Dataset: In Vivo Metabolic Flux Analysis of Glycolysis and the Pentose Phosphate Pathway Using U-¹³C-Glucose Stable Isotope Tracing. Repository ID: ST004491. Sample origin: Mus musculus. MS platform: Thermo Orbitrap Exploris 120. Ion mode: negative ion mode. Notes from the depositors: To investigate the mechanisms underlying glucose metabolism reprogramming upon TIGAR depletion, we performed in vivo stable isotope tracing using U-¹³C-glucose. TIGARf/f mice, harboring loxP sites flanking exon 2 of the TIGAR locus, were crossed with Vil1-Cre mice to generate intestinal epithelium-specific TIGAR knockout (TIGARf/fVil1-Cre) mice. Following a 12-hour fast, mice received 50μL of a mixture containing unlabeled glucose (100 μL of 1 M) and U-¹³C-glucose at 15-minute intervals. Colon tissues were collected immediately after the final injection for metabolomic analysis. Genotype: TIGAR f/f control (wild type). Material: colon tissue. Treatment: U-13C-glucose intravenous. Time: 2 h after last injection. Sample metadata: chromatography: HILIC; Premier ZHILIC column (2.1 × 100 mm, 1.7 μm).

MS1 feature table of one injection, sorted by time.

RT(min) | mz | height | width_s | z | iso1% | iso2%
3.54 | 174.827 | 2.9e5 | 8 | - | - | -
3.54 | 176.877 | 2.8e5 | 2 | - | - | -
3.54 | 219.845 | 2.6e5 | 4 | - | - | -
3.54 | 226.809 | 2.5e5 | 1 | - | - | -
3.54 | 305.249 | 2.4e5 | 10 | - | - | -
3.54 | 132.900 | 1.7e6 | 2 | - | - | -
3.54 | 174.829 | 5.5e5 | 7 | - | - | -
3.54 | 236.799 | 4.7e5 | 2 | - | - | -
3.54 | 74.025 | 3.9e5 | 7 | - | - | -
3.54 | 182.930 | 3.6e5 | 1 | - | - | -
3.54 | 258.762 | 3.0e5 | 1 | - | - | -
3.54 | 231.803 | 2.9e5 | 2 | - | - | -
3.54 | 260.759 | 2.9e5 | 1 | - | - | -
3.54 | 189.861 | 2.9e5 | 1 | - | - | -
3.54 | 184.927 | 2.4e5 | 1 | - | - | -
3.55 | 168.836 | 1.4e6 | 2 | - | - | -
3.55 | 294.708 | 1.1e6 | 2 | - | - | -
3.55 | 292.712 | 9.1e5 | 2 | - | - | -
3.55 | 153.869 | 7.3e5 | 3 | - | - | -
3.55 | 296.705 | 6.1e5 | 1 | - | - | -
3.55 | 199.805 | 5.7e5 | 12 | 1 | 24 | -
3.55 | 155.866 | 4.9e5 | 2 | - | - | -
3.55 | 290.716 | 4.1e5 | 1 | - | - | -
3.55 | 295.707 | 3.7e5 | 1 | - | - | -
3.55 | 293.710 | 3.7e5 | 2 | - | - | -
3.55 | 291.713 | 2.6e5 | 2 | - | - | -
3.55 | 298.702 | 2.6e5 | 1 | - | - | -
3.56 | 85.004 | 3.5e5 | 13 | - | - | -
3.56 | 257.819 | 2.5e5 | 3 | - | - | -
3.56 | 255.822 | 2.4e5 | 3 | - | - | -
3.56 | 111.020 | 2.3e5 | 14 | - | - | -
3.57 | 176.981 | 3.2e5 | 8 | - | - | -
3.57 | 168.836 | 1.4e6 | 3 | - | - | -
3.57 | 169.831 | 9.4e5 | 2 | - | - | -
3.57 | 158.939 | 7.4e5 | 3 | - | - | -
3.57 | 190.859 | 3.6e5 | 4 | - | - | -
3.57 | 146.863 | 2.8e5 | 3 | - | - | -
3.58 | 217.003 | 9.1e5 | 4 | - | - | -
3.58 | 102.056 | 3.1e5 | 4 | - | - | -
3.58 | 144.866 | 4.8e5 | 3 | - | - | -
3.58 | 194.906 | 3.3e5 | 1 | - | - | -
3.59 | 236.971 | 1.3e6 | 4 | 1 | 7 | -
3.59 | 141.017 | 9.6e5 | 4 | - | - | -
3.59 | 203.023 | 8.0e5 | 4 | - | - | -
3.59 | 189.882 | 4.5e5 | 5 | - | - | -
3.60 | 217.003 | 9.9e5 | 2 | - | - | -
3.60 | 98.949 | 4.1e5 | 5 | - | - | -
3.60 | 88.040 | 4.0e5 | 1 | - | - | -
3.60 | 202.029 | 3.5e5 | 10 | - | - | -
3.60 | 190.986 | 2.4e5 | 10 | 1 | 12 | -
3.60 | 211.929 | 5.8e5 | 7 | 1 | 5 | 38
3.60 | 191.984 | 5.5e5 | 9 | - | - | -
3.61 | 187.885 | 7.0e5 | 5 | - | - | -
3.61 | 168.836 | 1.0e6 | 3 | - | - | -
3.61 | 88.040 | 4.1e5 | 4 | - | - | -
3.61 | 343.037 | 2.5e5 | 6 | 1 | 28 | 29
3.63 | 158.939 | 7.8e5 | 4 | 1 | 2 | -
3.63 | 116.973 | 4.5e5 | 3 | - | - | -
3.63 | 117.929 | 3.6e5 | 4 | - | - | -
3.63 | 194.906 | 1.1e6 | 4 | - | - | -
3.63 | 265.148 | 2.8e5 | 5 | 1 | 16 | -
3.64 | 202.026 | 6.8e5 | 11 | - | - | -
3.64 | 203.023 | 8.4e5 | 6 | 1 | 8 | -
3.64 | 116.972 | 4.7e5 | 1 | - | - | -
3.65 | 142.999 | 4.0e5 | 1 | - | - | -
3.65 | 441.203 | 3.8e5 | 8 | - | - | -
3.65 | 215.033 | 2.6e5 | 1 | 1 | 20 | 38
3.66 | 129.019 | 5.7e5 | 1 | - | - | -
3.66 | 132.946 | 3.2e5 | 6 | - | - | -
3.66 | 300.040 | 2.4e5 | 3 | - | - | -
3.66 | 396.218 | 3.0e5 | 2 | 1 | 23 | -
3.66 | 110.985 | 3.0e5 | 2 | - | - | -
3.67 | 208.119 | 1.5e6 | 1 | 1 | 9 | -
3.67 | 204.124 | 4.4e5 | 1 | 1 | 10 | -
3.67 | 119.017 | 3.2e5 | 1 | - | - | -
3.67 | 221.031 | 2.5e5 | 1 | - | - | -
3.67 | 71.014 | 2.4e5 | 2 | - | - | -
3.67 | 141.017 | 2.1e6 | 3 | - | - | -
3.67 | 157.994 | 5.9e5 | 1 | - | - | -
3.67 | 532.925 | 3.5e5 | 9 | - | - | -
3.69 | 141.017 | 1.6e6 | 3 | - | - | -
3.69 | 112.052 | 6.1e5 | 4 | - | - | -
3.70 | 158.995 | 6.3e5 | 1 | - | - | -
3.70 | 398.977 | 3.0e5 | 6 | 1 | 19 | -
3.70 | 506.888 | 2.9e5 | 11 | - | - | -
3.70 | 530.904 | 2.6e5 | 9 | - | - | -
3.70 | 494.957 | 8.8e5 | 7 | - | - | -
3.70 | 846.826 | 7.4e5 | 4 | 1 | 25 | 21
3.70 | 310.934 | 4.3e5 | 7 | - | - | -
3.70 | 408.911 | 4.1e5 | 10 | - | - | -
3.71 | 1038.783 | 1.1e6 | 3 | - | - | -
3.71 | 748.849 | 1.0e6 | 4 | - | - | -
3.71 | 454.917 | 9.1e5 | 4 | - | - | -
3.71 | 686.811 | 7.3e5 | 10 | 1 | 21 | 62
3.71 | 784.788 | 7.3e5 | 9 | - | - | -
3.71 | 1040.782 | 6.9e5 | 4 | 1 | 31 | -
3.71 | 496.954 | 2.8e5 | 8 | - | - | -
3.71 | 650.872 | 1.3e6 | 3 | 1 | 18 | 12
3.71 | 299.003 | 1.0e6 | 9 | 1 | 12 | -
3.71 | 71.875 | 8.5e5 | 3 | - | - | -
3.71 | 552.894 | 8.4e5 | 3 | 1 | 15 | -
3.71 | 356.941 | 7.8e5 | 4 | - | - | -
3.71 | 944.803 | 5.1e5 | 4 | 1 | 33 | -
3.71 | 982.740 | 3.6e5 | 7 | 1 | 35 | -
3.71 | 338.929 | 3.5e5 | 3 | - | - | -
3.71 | 72.098 | 3.3e5 | 4 | - | - | -
3.71 | 604.865 | 2.4e5 | 9 | - | - | -
3.72 | 203.087 | 9.7e5 | 4 | - | - | -
3.72 | 201.071 | 5.1e5 | 4 | 1 | 24 | 17
3.72 | 82.762 | 4.4e5 | 3 | - | - | -
3.72 | 202.079 | 1.7e6 | 4 | 1 | 15 | -
3.72 | 142.975 | 3.3e5 | 6 | - | - | -
3.72 | 749.853 | 2.9e5 | 3 | 1 | 43 | -
3.72 | 453.923 | 8.4e5 | 4 | - | - | -
3.72 | 1039.785 | 3.6e5 | 3 | - | - | -
3.72 | 328.901 | 2.6e5 | 4 | - | - | -
3.73 | 1042.781 | 2.6e5 | 4 | - | - | -
3.73 | 531.903 | 2.9e5 | 8 | - | - | -
3.74 | 882.765 | 5.8e5 | 8 | - | - | -
3.74 | 528.907 | 4.8e5 | 9 | - | - | -
3.74 | 588.834 | 5.0e5 | 11 | - | - | -
3.75 | 431.928 | 1.1e6 | 9 | - | - | -
3.75 | 332.953 | 4.7e5 | 11 | - | - | -
3.75 | 980.742 | 4.3e5 | 7 | 1 | 36 | -
3.75 | 430.930 | 3.6e5 | 9 | - | - | -
3.75 | 590.832 | 2.8e5 | 10 | - | - | -
3.75 | 529.905 | 1.2e6 | 8 | - | - | -
3.75 | 396.979 | 8.9e5 | 8 | - | - | -
3.75 | 333.951 | 7.3e5 | 11 | - | - | -
3.75 | 434.948 | 5.8e5 | 9 | - | - | -
3.75 | 786.786 | 4.4e5 | 8 | 1 | 19 | 31
3.75 | 884.763 | 4.3e5 | 7 | - | - | -
3.76 | 728.879 | 2.5e5 | 8 | - | - | -
3.77 | 336.971 | 7.9e5 | 9 | - | - | -
3.77 | 88.040 | 4.9e5 | 6 | - | - | -
3.77 | 238.994 | 4.2e5 | 10 | - | - | -
3.77 | 630.902 | 4.1e5 | 8 | - | - | -
3.77 | 223.082 | 3.9e5 | 2 | - | - | -
3.77 | 157.994 | 9.3e5 | 1 | - | - | -
3.78 | 208.119 | 9.0e5 | 2 | - | - | -
3.79 | 141.017 | 2.1e6 | 9 | - | - | -
3.79 | 92.034 | 5.2e5 | 2 | - | - | -
3.80 | 88.040 | 9.5e5 | 2 | 1 | 6 | -
3.80 | 236.977 | 3.2e5 | 17 | - | - | -
3.81 | 158.989 | 8.5e5 | 3 | - | - | -
3.81 | 112.052 | 6.6e5 | 7 | - | - | -
3.81 | 119.017 | 3.8e5 | 5 | - | - | -
3.81 | 221.031 | 3.7e5 | 4 | - | - | -
3.82 | 134.047 | 3.6e5 | 16 | - | - | -
3.82 | 85.004 | 2.7e5 | 9 | - | - | -
3.82 | 164.093 | 2.5e5 | 5 | - | - | -
3.83 | 208.119 | 1.9e6 | 4 | 1 | 10 | -
3.83 | 396.218 | 3.5e5 | 12 | 1 | 26 | -
3.83 | 115.051 | 2.4e5 | 2 | - | - | -
3.84 | 204.124 | 5.2e5 | 7 | - | - | -
3.84 | 102.056 | 2.7e5 | 1 | - | - | -
3.84 | 211.082 | 2.4e5 | 3 | - | - | -
3.86 | 87.009 | 2.8e5 | 2 | - | - | -
3.86 | 134.047 | 3.5e5 | 2 | - | - | -
3.87 | 129.019 | 5.4e5 | 3 | - | - | -
3.87 | 98.949 | 2.4e5 | 5 | - | - | -
3.88 | 236.971 | 1.4e6 | 10 | - | - | -
3.88 | 87.009 | 3.9e5 | 1 | - | - | -
3.88 | 242.044 | 9.1e5 | 3 | 1 | 7 | -
3.88 | 173.057 | 6.4e5 | 3 | - | - | -
3.88 | 90.028 | 2.9e5 | 2 | - | - | -
3.89 | 105.019 | 1.2e6 | 3 | - | - | -
3.89 | 166.029 | 8.6e5 | 1 | 1 | 5 | -
3.89 | 108.029 | 2.9e5 | 3 | - | - | -
3.89 | 124.007 | 2.3e5 | 2 | - | - | -
3.90 | 137.036 | 2.5e5 | 6 | - | - | -
3.90 | 112.052 | 6.3e5 | 2 | - | - | -
3.91 | 166.029 | 9.7e5 | 1 | 1 | 4 | -
3.91 | 98.949 | 2.6e5 | 8 | - | - | -
3.91 | 90.028 | 3.0e5 | 1 | - | - | -
3.91 | 88.040 | 2.9e5 | 2 | - | - | -
3.91 | 283.068 | 2.5e5 | 3 | 1 | 21 | -
3.92 | 92.034 | 5.9e5 | 2 | - | - | -
3.92 | 108.029 | 3.8e5 | 2 | - | - | -
3.92 | 134.047 | 3.2e5 | 4 | - | - | -
3.93 | 191.984 | 5.1e5 | 12 | 1 | 9 | -
3.93 | 168.989 | 3.3e5 | 2 | - | - | -
3.93 | 99.009 | 2.6e5 | 2 | - | - | -
3.93 | 236.971 | 1.4e6 | 7 | - | - | -
3.93 | 173.009 | 5.0e5 | 2 | 1 | 10 | -
3.93 | 191.020 | 3.6e5 | 4 | - | - | -
3.93 | 154.947 | 3.2e5 | 8 | - | - | -
3.93 | 172.958 | 2.3e5 | 6 | - | - | -
3.94 | 105.019 | 2.1e6 | 3 | - | - | -
3.94 | 142.999 | 8.1e5 | 3 | - | - | -
3.94 | 92.034 | 6.1e5 | 1 | - | - | -
3.95 | 350.109 | 1.4e6 | 6 | 1 | 17 | -
3.95 | 300.040 | 1.4e6 | 3 | 1 | 10 | 4
3.95 | 129.019 | 1.1e6 | 4 | - | - | -
3.95 | 87.009 | 7.1e5 | 5 | 1 | 6 | -
3.95 | 108.029 | 6.0e5 | 2 | - | - | -
3.95 | 88.040 | 3.0e5 | 2 | - | - | -
3.95 | 92.034 | 7.0e5 | 3 | - | - | -
3.95 | 149.046 | 3.8e5 | 1 | - | - | -
3.96 | 130.051 | 5.7e5 | 1 | - | - | -
3.96 | 191.020 | 4.8e5 | 2 | - | - | -
3.96 | 103.004 | 4.3e5 | 5 | - | - | -
3.96 | 220.119 | 3.6e5 | 3 | 1 | 12 | -
3.96 | 146.082 | 1.2e6 | 3 | 1 | 7 | -
3.96 | 217.003 | 7.1e5 | 7 | 1 | 10 | -
3.96 | 139.051 | 6.8e5 | 2 | 1 | 7 | -
3.96 | 147.030 | 4.8e5 | 3 | 1 | 6 | -
3.96 | 75.009 | 3.8e5 | 6 | - | - | -
3.96 | 182.057 | 3.4e5 | 2 | 1 | 7 | -
3.96 | 85.029 | 2.4e5 | 9 | - | - | -
3.97 | 149.046 | 4.6e5 | 2 | - | - | -
3.98 | 145.014 | 1.4e6 | 3 | - | - | -
3.98 | 183.066 | 9.4e5 | 4 | 1 | 13 | -
3.98 | 130.051 | 7.2e5 | 2 | 1 | 7 | -
3.98 | 168.018 | 4.5e5 | 1 | - | - | -
3.98 | 168.989 | 3.9e5 | 3 | - | - | -
3.98 | 124.015 | 1.0e6 | 2 | 1 | 8 | -
3.98 | 166.013 | 2.6e5 | 4 | - | - | -
3.99 | 116.929 | 2.2e6 | 6 | - | - | -
3.99 | 135.030 | 7.2e5 | 3 | - | - | -
3.99 | 126.003 | 5.4e5 | 1 | - | - | -
3.99 | 226.996 | 3.9e5 | 5 | 1 | 13 | 32
3.99 | 221.984 | 3.5e5 | 2 | - | - | -
4.00 | 79.957 | 9.5e5 | 1 | - | - | -
4.00 | 194.906 | 7.6e5 | 2 | - | - | -
4.00 | 335.049 | 1.5e6 | 2 | 1 | 14 | -
4.00 | 158.939 | 7.1e5 | 9 | - | - | -
4.00 | 592.927 | 7.0e5 | 1 | - | - | -
4.00 | 168.018 | 6.6e5 | 2 | 1 | 9 | -
4.00 | 341.916 | 4.3e5 | 2 | - | - | -
4.00 | 594.922 | 4.3e5 | 1 | 1 | 37 | -
4.00 | 300.967 | 2.7e5 | 4 | 1 | 20 | -
4.00 | 558.976 | 2.5e5 | 1 | - | - | -
4.01 | 134.895 | 2.2e6 | 1 | - | - | -
4.01 | 245.013 | 1.4e6 | 4 | 1 | 11 | 5
4.01 | 396.006 | 7.8e5 | 2 | 1 | 19 | -
4.01 | 593.925 | 4.4e5 | 1 | - | - | -
4.01 | 266.019 | 4.1e5 | 2 | - | - | -
4.01 | 574.963 | 3.7e5 | 1 | - | - | -
4.01 | 243.932 | 2.7e5 | 3 | - | - | -
4.01 | 364.963 | 2.5e5 | 3 | - | - | -
4.01 | 248.936 | 1.7e6 | 2 | 1 | 6 | -
4.01 | 787.036 | 5.4e5 | 2 | 1 | 20 | 43
4.01 | 411.993 | 4.6e5 | 3 | - | - | -
4.01 | 168.989 | 3.9e5 | 10 | - | - | -
4.01 | 267.946 | 3.6e5 | 2 | 1 | 22 | -
4.01 | 331.013 | 3.1e5 | 3 | 1 | 14 | -
4.01 | 662.022 | 3.0e5 | 2 | - | - | -
4.01 | 165.005 | 2.7e5 | 2 | - | - | -
4.02 | 537.007 | 8.5e5 | 4 | - | - | -
4.02 | 912.051 | 3.4e5 | 2 | 1 | 35 | 46
4.02 | 244.939 | 1.7e6 | 3 | - | - | -
4.02 | 226.929 | 1.6e6 | 3 | - | - | -
4.02 | 205.922 | 1.6e6 | 1 | - | - | -
4.02 | 430.954 | 1.6e6 | 3 | - | - | -
4.02 | 136.892 | 1.1e6 | 3 | - | - | -
4.02 | 115.004 | 9.8e5 | 5 | 1 | 7 | -
4.02 | 71.014 | 9.6e5 | 4 | 1 | 6 | -
4.02 | 154.944 | 4.1e5 | 3 | - | - | -
4.02 | 135.895 | 3.9e5 | 3 | - | - | -
4.02 | 432.950 | 3.0e5 | 3 | - | - | -
4.03 | 223.933 | 7.3e5 | 3 | - | - | -
4.03 | 119.976 | 3.5e5 | 4 | - | - | -
4.03 | 134.895 | 2.2e6 | 2 | - | - | -
4.03 | 999.110 | 6.8e5 | 2 | 1 | 42 | 49
4.03 | 365.961 | 3.3e5 | 3 | - | - | -
4.04 | 874.095 | 2.1e6 | 2 | 1 | 31 | 36
4.04 | 624.066 | 2.0e6 | 2 | 1 | 13 | 26
4.04 | 431.951 | 4.8e5 | 3 | - | - | -
4.04 | 429.956 | 8.7e5 | 4 | - | - | -
4.04 | 81.953 | 3.5e5 | 4 | - | - | -
4.04 | 1005.164 | 3.1e5 | 2 | - | - | -
4.04 | 80.965 | 3.1e5 | 3 | - | - | -
4.05 | 112.052 | 8.1e5 | 5 | - | - | -
4.05 | 201.071 | 6.2e5 | 3 | - | - | -
4.05 | 880.150 | 6.1e5 | 2 | - | - | -
4.05 | 630.121 | 1.2e6 | 2 | 1 | 19 | 16
4.05 | 229.987 | 9.4e5 | 3 | - | - | -
4.05 | 755.135 | 7.5e5 | 2 | 1 | 15 | 25
4.05 | 192.023 | 3.0e5 | 2 | - | - | -
4.05 | 125.005 | 1.2e6 | 4 | - | - | -
4.05 | 106.981 | 5.5e5 | 4 | - | - | -
4.05 | 886.205 | 4.0e5 | 2 | - | - | -
4.05 | 185.013 | 3.4e5 | 3 | - | - | -
4.06 | 505.106 | 1.3e6 | 2 | - | - | -
4.06 | 203.087 | 1.2e6 | 5 | - | - | -
4.06 | 91.050 | 9.8e5 | 1 | - | - | -
4.06 | 636.176 | 5.8e5 | 2 | 1 | 13 | -
4.06 | 761.190 | 3.3e5 | 2 | - | - | -
4.06 | 163.061 | 3.0e5 | 2 | - | - | -
4.06 | 507.102 | 2.4e5 | 1 | - | - | -
4.06 | 380.091 | 6.9e5 | 2 | - | - | -
4.06 | 111.009 | 3.9e5 | 3 | - | - | -
4.07 | 191.020 | 1.4e6 | 3 | - | - | -
4.07 | 133.014 | 6.4e5 | 4 | 1 | 15 | -
4.07 | 511.161 | 4.3e5 | 2 | - | - | -
4.07 | 101.024 | 3.4e5 | 5 | - | - | -
4.07 | 437.009 | 3.2e5 | 3 | - | - | -
4.07 | 135.030 | 1.8e6 | 3 | - | - | -
4.07 | 386.146 | 4.8e5 | 1 | - | - | -
4.07 | 402.061 | 4.1e5 | 2 | 1 | 16 | -
4.07 | 287.994 | 3.0e5 | 4 | - | - | -
4.07 | 773.300 | 2.4e5 | 1 | - | - | -
4.08 | 779.355 | 5.5e5 | 2 | 1 | 36 | -
4.08 | 443.064 | 4.6e5 | 2 | - | - | -
4.08 | 648.285 | 4.5e5 | 2 | 1 | 26 | -
4.08 | 211.039 | 3.9e5 | 3 | - | - | -
4.08 | 436.011 | 3.6e5 | 3 | - | - | -
4.08 | 332.045 | 3.5e5 | 5 | - | - | -
4.08 | 255.077 | 3.0e5 | 2 | - | - | -
4.08 | 517.216 | 2.5e5 | 2 | - | - | -
4.08 | 72.993 | 5.7e5 | 3 | - | - | -
4.08 | 392.201 | 2.7e5 | 2 | - | - | -
4.09 | 129.019 | 1.0e6 | 4 | - | - | -
4.09 | 147.030 | 8.4e5 | 3 | 1 | 14 | -
4.09 | 75.009 | 4.8e5 | 4 | - | - | -
4.09 | 408.116 | 4.8e5 | 2 | 1 | 17 | -
4.09 | 136.033 | 4.6e5 | 3 | - | - | -
4.09 | 318.049 | 4.2e5 | 2 | - | - | -
4.09 | 212.053 | 4.0e5 | 3 | 1 | 20 | -
4.09 | 261.132 | 3.3e5 | 2 | - | - | -
4.09 | 138.040 | 2.8e5 | 4 | - | - | -
4.09 | 135.030 | 1.7e6 | 3 | - | - | -
4.09 | 105.019 | 6.7e5 | 4 | 1 | 14 | -
4.09 | 414.171 | 6.0e5 | 2 | 1 | 25 | 18
4.09 | 449.119 | 4.9e5 | 2 | - | - | -
4.09 | 317.051 | 2.8e5 | 2 | - | - | -
4.09 | 343.122 | 2.5e5 | 2 | - | - | -
4.09 | 299.088 | 1.9e6 | 2 | 1 | 11 | 9
4.09 | 179.056 | 1.8e6 | 2 | - | - | -
4.09 | 283.114 | 1.7e6 | 2 | 1 | 10 | -
4.09 | 293.033 | 1.5e6 | 2 | 1 | 6 | 9
4.09 | 209.030 | 6.6e5 | 3 | - | - | -
4.09 | 139.043 | 5.5e5 | 4 | - | - | -
4.09 | 92.034 | 5.3e5 | 6 | - | - | -
4.09 | 441.203 | 4.7e5 | 5 | 1 | 31 | -
4.09 | 189.088 | 4.1e5 | 2 | - | - | -
4.09 | 468.113 | 3.0e5 | 2 | - | - | -
4.09 | 612.089 | 2.4e5 | 2 | 1 | 27 | -
4.10 | 165.040 | 7.9e5 | 1 | - | - | -
4.10 | 142.999 | 3.4e5 | 2 | - | - | -
4.10 | 277.059 | 1.8e6 | 3 | 1 | 8 | 5
4.10 | 271.004 | 1.5e6 | 4 | - | - | -
4.10 | 466.124 | 6.4e5 | 3 | 1 | 20 | -
4.10 | 183.066 | 5.9e5 | 2 | 1 | 14 | -
4.10 | 364.092 | 3.5e5 | 3 | - | - | -
4.11 | 99.009 | 3.9e5 | 3 | - | - | -
4.11 | 165.040 | 1.1e6 | 1 | 1 | 6 | -
4.11 | 194.906 | 8.9e5 | 1 | - | - | -
4.11 | 158.939 | 6.5e5 | 4 | - | - | -
4.11 | 226.996 | 5.6e5 | 1 | 1 | 6 | 27
4.11 | 173.009 | 5.2e5 | 2 | - | - | -
4.11 | 265.148 | 3.0e5 | 5 | - | - | -
4.11 | 159.078 | 2.6e5 | 2 | - | - | -
4.12 | 129.019 | 1.1e6 | 2 | - | - | -
4.12 | 307.067 | 5.7e5 | 1 | 1 | 13 | -
4.12 | 92.034 | 5.5e5 | 2 | - | - | -
4.12 | 154.947 | 5.1e5 | 1 | - | - | -
4.12 | 208.985 | 3.3e5 | 2 | - | - | -
4.12 | 239.077 | 3.2e5 | 1 | - | - | -
4.12 | 149.046 | 3.1e5 | 3 | - | - | -
4.12 | 172.958 | 2.8e5 | 1 | - | - | -
4.12 | 98.949 | 2.5e5 | 4 | - | - | -
4.12 | 196.994 | 2.5e5 | 1 | - | - | -
4.12 | 85.029 | 2.4e5 | 4 | - | - | -
4.12 | 265.048 | 2.2e6 | 1 | - | - | -
4.12 | 74.025 | 1.9e6 | 3 | - | - | -
4.12 | 271.103 | 1.6e6 | 1 | - | - | -
4.12 | 229.081 | 1.5e6 | 1 | - | - | -
4.12 | 208.119 | 1.2e6 | 2 | 1 | 5 | -
4.12 | 230.065 | 8.3e5 | 1 | - | - | -
4.12 | 119.017 | 6.2e5 | 2 | - | - | -
4.12 | 241.092 | 5.4e5 | 2 | 1 | 14 | -
4.12 | 203.029 | 5.0e5 | 1 | - | - | -
4.12 | 232.091 | 4.6e5 | 1 | - | - | -
4.12 | 221.031 | 4.4e5 | 1 | - | - | -
4.12 | 235.037 | 4.3e5 | 1 | - | - | -
4.12 | 204.124 | 3.6e5 | 1 | - | - | -
4.12 | 199.070 | 3.2e5 | 1 | - | - | -
4.12 | 396.218 | 2.6e5 | 3 | - | - | -
4.12 | 383.114 | 2.6e5 | 2 | - | - | -
4.12 | 236.021 | 2.6e5 | 1 | - | - | -
4.13 | 170.044 | 2.1e6 | 2 | 1 | 15 | 8
4.13 | 212.065 | 1.6e6 | 2 | - | - | -
4.13 | 206.010 | 1.4e6 | 2 | - | - | -
4.13 | 173.054 | 7.4e5 | 2 | - | - | -
4.13 | 341.109 | 6.8e5 | 2 | - | - | -
4.13 | 416.053 | 1.1e6 | 2 | - | - | -
4.13 | 334.050 | 9.7e5 | 1 | 1 | 19 | -
4.13 | 458.075 | 7.7e5 | 2 | - | - | -
4.13 | 498.056 | 7.6e5 | 2 | - | - | -
4.13 | 540.078 | 7.3e5 | 2 | - | - | -
4.13 | 744.065 | 6.7e5 | 2 | - | - | -
4.13 | 662.062 | 6.7e5 | 2 | - | - | -
4.13 | 203.023 | 6.6e5 | 22 | - | - | -
4.13 | 622.080 | 6.2e5 | 5 | - | - | -
4.13 | 370.017 | 5.5e5 | 2 | - | - | -
4.13 | 376.071 | 5.5e5 | 2 | - | - | -
4.13 | 786.087 | 4.5e5 | 2 | - | - | -
4.13 | 252.047 | 4.3e5 | 1 | - | - | -
